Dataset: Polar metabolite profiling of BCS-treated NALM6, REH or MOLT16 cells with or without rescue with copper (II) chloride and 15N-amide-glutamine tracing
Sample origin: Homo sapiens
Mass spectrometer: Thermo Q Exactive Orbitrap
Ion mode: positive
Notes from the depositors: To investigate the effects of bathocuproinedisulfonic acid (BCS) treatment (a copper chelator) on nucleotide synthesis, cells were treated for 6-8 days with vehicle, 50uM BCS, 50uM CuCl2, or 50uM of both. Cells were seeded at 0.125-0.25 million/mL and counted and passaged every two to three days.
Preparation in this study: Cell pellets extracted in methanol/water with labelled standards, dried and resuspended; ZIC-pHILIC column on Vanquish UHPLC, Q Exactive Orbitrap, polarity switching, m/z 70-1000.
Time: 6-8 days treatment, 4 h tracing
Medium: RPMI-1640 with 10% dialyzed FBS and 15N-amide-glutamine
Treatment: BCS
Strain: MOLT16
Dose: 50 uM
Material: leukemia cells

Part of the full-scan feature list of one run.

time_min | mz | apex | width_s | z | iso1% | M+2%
1.44 | 99.079 | 6.2e5 | 25 | - | - | -
1.44 | 139.074 | 6.2e5 | 23 | - | - | -
1.44 | 82.053 | 4.3e5 | 29 | - | - | -
1.44 | 111.067 | 2.9e5 | 17 | - | - | -
1.44 | 97.064 | 2.6e5 | 14 | - | - | -
1.44 | 99.068 | 1.7e5 | 15 | - | - | -
1.44 | 149.095 | 1.3e5 | 24 | - | - | -
1.44 | 138.055 | 1.1e5 | 51 | - | - | -
1.44 | 96.068 | 8.5e4 | 12 | - | - | -
1.44 | 82.048 | 8.5e4 | 47 | - | - | -
1.44 | 445.382 | 8.2e4 | 32 | - | - | -
1.44 | 161.108 | 7.7e4 | 12 | - | - | -
1.44 | 279.092 | 7.6e4 | 12 | - | - | -
1.44 | 179.112 | 6.8e4 | 18 | - | - | -
1.44 | 522.252 | 6.4e4 | 20 | - | - | -
1.49 | 208.170 | 6.4e4 | 21 | - | - | -
1.49 | 226.159 | 6.2e4 | 14 | - | - | -
1.54 | 217.108 | 9.7e4 | 8 | - | - | -
1.54 | 139.106 | 9.6e4 | 21 | - | - | -
1.54 | 198.124 | 8.7e4 | 12 | - | - | -
1.54 | 168.096 | 8.0e4 | 41 | - | - | -
1.54 | 147.067 | 7.8e4 | 27 | - | - | -
1.54 | 166.117 | 7.5e4 | 14 | - | - | -
1.54 | 82.065 | 6.8e4 | 8 | - | - | -
1.54 | 139.070 | 6.1e4 | 11 | - | - | -
1.54 | 403.304 | 6.1e4 | 8 | - | - | -
1.54 | 142.086 | 6.0e4 | 12 | - | - | -
1.57 | 105.066 | 7.7e4 | 14 | - | - | -
1.57 | 93.022 | 7.5e4 | 9 | - | - | -
1.57 | 159.088 | 7.3e4 | 6 | - | - | -
1.57 | 356.166 | 5.7e4 | 8 | - | - | -
1.59 | 219.174 | 5.7e4 | 6 | - | - | -
1.67 | 909.543 | 2.8e5 | 12 | - | - | -
1.67 | 244.119 | 8.9e4 | 12 | - | - | -
1.69 | 814.555 | 7.7e5 | 12 | 1 | 48 | -
1.69 | 788.540 | 6.0e5 | 12 | 1 | 37 | -
1.69 | 932.620 | 2.2e5 | 7 | - | - | -
1.69 | 577.517 | 2.0e5 | 10 | - | - | -
1.72 | 902.391 | 7.3e5 | 10 | 1 | 65 | -
1.72 | 762.523 | 7.2e5 | 10 | 1 | 45 | 24
1.72 | 902.572 | 4.2e5 | 12 | 1 | 77 | -
1.72 | 885.362 | 3.5e5 | 12 | 1 | 46 | -
1.72 | 87.398 | 3.5e5 | 10 | - | - | -
1.72 | 876.554 | 3.0e5 | 15 | 1 | 51 | -
1.72 | 89.841 | 2.6e5 | 7 | - | - | -
1.72 | 774.536 | 2.4e5 | 19 | - | - | -
1.72 | 100.510 | 2.0e5 | 7 | - | - | -
1.72 | 87.062 | 1.9e5 | 7 | - | - | -
1.72 | 869.367 | 1.8e5 | 7 | - | - | -
1.74 | 780.584 | 7.2e5 | 34 | 1 | 57 | -
1.74 | 854.564 | 7.1e5 | 12 | 1 | 45 | -
1.74 | 680.475 | 5.5e5 | 12 | 1 | 54 | -
1.74 | 740.520 | 5.0e5 | 15 | 1 | 59 | -
1.74 | 674.282 | 4.9e5 | 10 | - | - | -
1.74 | 663.452 | 4.8e5 | 13 | - | - | -
1.74 | 90.066 | 4.2e5 | 6 | - | - | -
1.74 | 654.330 | 4.1e5 | 10 | - | - | -
1.74 | 880.585 | 4.0e5 | 12 | - | - | -
1.74 | 85.398 | 3.8e5 | 6 | - | - | -
1.74 | 882.600 | 3.2e5 | 13 | - | - | -
1.74 | 691.309 | 3.0e5 | 9 | - | - | -
1.74 | 722.507 | 2.9e5 | 15 | - | - | -
1.74 | 760.506 | 2.8e5 | 23 | - | - | -
1.74 | 702.536 | 2.7e5 | 10 | - | - | -
1.74 | 536.505 | 2.7e5 | 12 | - | - | -
1.74 | 672.270 | 2.5e5 | 10 | - | - | -
1.74 | 676.298 | 2.5e5 | 10 | - | - | -
1.74 | 85.394 | 2.4e5 | 34 | - | - | -
1.74 | 80.502 | 2.2e5 | 25 | - | - | -
1.74 | 605.550 | 2.2e5 | 10 | - | - | -
1.74 | 83.617 | 1.6e5 | 9 | - | - | -
1.77 | 744.551 | 7.9e5 | 23 | 1 | 51 | -
1.77 | 778.568 | 7.4e5 | 41 | 1 | 61 | -
1.77 | 449.336 | 6.1e5 | 10 | - | - | -
1.77 | 279.158 | 5.4e5 | 31 | - | - | -
1.77 | 754.530 | 4.1e5 | 29 | 1 | 58 | -
1.77 | 338.341 | 3.8e5 | 35 | - | - | -
1.77 | 804.549 | 3.0e5 | 12 | - | - | -
1.77 | 816.569 | 2.6e5 | 10 | - | - | -
1.77 | 700.568 | 2.5e5 | 17 | - | - | -
1.77 | 918.369 | 2.4e5 | 7 | - | - | -
1.77 | 520.510 | 2.4e5 | 22 | - | - | -
1.77 | 90.178 | 2.3e5 | 20 | - | - | -
1.77 | 89.954 | 2.2e5 | 15 | - | - | -
1.77 | 89.618 | 1.4e5 | 7 | - | - | -
1.79 | 436.341 | 7.5e5 | 10 | 1 | 36 | -
1.79 | 718.535 | 7.5e5 | 31 | 1 | 48 | -
1.79 | 692.554 | 7.1e5 | 22 | 1 | 39 | -
1.79 | 86.951 | 7.0e5 | 17 | - | - | -
1.79 | 184.074 | 6.8e5 | 25 | - | - | -
1.79 | 84.507 | 6.4e5 | 31 | - | - | -
1.79 | 822.632 | 6.2e5 | 23 | 1 | 66 | -
1.79 | 856.578 | 6.1e5 | 13 | 1 | 47 | -
1.79 | 772.614 | 6.0e5 | 23 | - | - | -
1.79 | 716.555 | 5.9e5 | 25 | - | - | -
1.79 | 87.399 | 5.9e5 | 19 | - | - | -
1.79 | 858.594 | 5.7e5 | 12 | 1 | 50 | -
1.79 | 190.050 | 5.2e5 | 19 | - | - | -
1.79 | 85.398 | 4.3e5 | 17 | - | - | -
1.79 | 89.842 | 4.2e5 | 10 | - | - | -
